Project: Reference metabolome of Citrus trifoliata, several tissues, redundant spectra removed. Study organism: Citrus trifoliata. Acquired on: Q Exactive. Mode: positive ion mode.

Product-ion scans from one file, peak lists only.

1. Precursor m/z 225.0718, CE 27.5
- >20%: 177.009 219.020 119.019 137.029
- 5-20%: 220.021 178.010 142.035 217.041 201.008 101.009 56.966 116.986 134.997 98.976 160.045 179.040 158.999
- <5%: 84.960 153.009 120.020 179.007 182.997 161.030 200.026 184.045 195.020 81.070 221.018 105.034 202.056 57.071 183.062 84.081 95.086 193.041 79.055

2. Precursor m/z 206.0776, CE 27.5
- >20%: 142.035 119.019 137.030 160.046 56.966 183.062 201.007 134.997 116.986 98.976
- 5-20%: 201.074 121.017 201.025 101.009 165.051 159.061 201.096 144.032 153.008 120.020 141.051 179.007 139.026 143.037 177.010 188.991 182.996 178.038 138.030 162.043
- <5%: 100.025 191.143 118.035 71.953 192.987 150.027

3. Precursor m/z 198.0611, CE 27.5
- >20%: 70.066
- 5-20%: 170.066 198.061 188.077
- <5%: 119.019 56.966 180.050

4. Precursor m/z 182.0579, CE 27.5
- >20%: 182.058
- <5%: 100.113 58.066 70.710

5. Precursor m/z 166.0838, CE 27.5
- >20%: 166.084
- 5-20%: 100.113
- <5%: 58.066 69.959 120.020 143.036 102.010 119.019 121.016 138.031

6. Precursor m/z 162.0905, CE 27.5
- >20%: 105.034 162.091
- 5-20%: 134.060
- <5%: 106.037 135.044 107.086 95.050 103.055 79.055 93.070 53.039 107.049 131.049 106.074 121.101 74.061 134.037

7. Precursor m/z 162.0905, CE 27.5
- >20%: 105.034 162.091
- 5-20%: 134.060
- <5%: 106.037 135.044 107.086 95.050 103.055 79.055 93.070 53.039 107.049 131.049 106.074 121.101 74.061 134.037

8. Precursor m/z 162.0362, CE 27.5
- >20%: 56.966 69.034 120.979 138.989 98.976 102.969 119.018 97.029 128.023 85.029 116.986 133.017
- 5-20%: 162.036 110.013 115.007 120.020 73.029 134.997 158.997 121.017 146.997 60.959 128.986 57.034 81.034 59.050 157.000 143.002 138.031 61.029 148.039 127.040 110.976 137.028 139.035 87.045

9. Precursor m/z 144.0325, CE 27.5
- >20%: 102.969 120.979 121.017 120.020 138.990 138.031 60.959 139.027 119.019
- 5-20%: 144.032 103.006 102.010 120.033 138.999 101.008 138.042 137.030
- <5%: 75.945

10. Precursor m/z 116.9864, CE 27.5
- >20%: 58.066 59.074 98.976 116.986 56.966 71.069

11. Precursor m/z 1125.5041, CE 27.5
- >20%: 643.239 583.219 441.193 555.224 467.172
- 5-20%: 453.153 481.147 439.136 468.179 469.188 496.172 425.163 644.242 584.221 615.245 426.169
- <5%: 440.192 454.158 495.159 411.145 527.234 514.224 442.196 482.156 412.152 497.180 556.228 509.182 452.141 642.233 587.250 413.161 611.213 523.197 427.177 428.185

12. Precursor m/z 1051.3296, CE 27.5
- >20%: 271.060
- <5%: 579.170 153.018 272.063 119.050

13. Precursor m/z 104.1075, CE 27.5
- >20%: 104.107 60.082
- <5%: 58.066 59.074 87.045

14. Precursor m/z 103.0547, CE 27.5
- >20%: 103.055 95.050 53.039
- 5-20%: 77.039 62.061
- <5%: 59.061 81.034 86.061 51.024 56.050 58.066 60.082 85.077 73.077 57.054 96.053 70.912 50.016 60.045 75.056 55.019 79.876 56.053 81.079
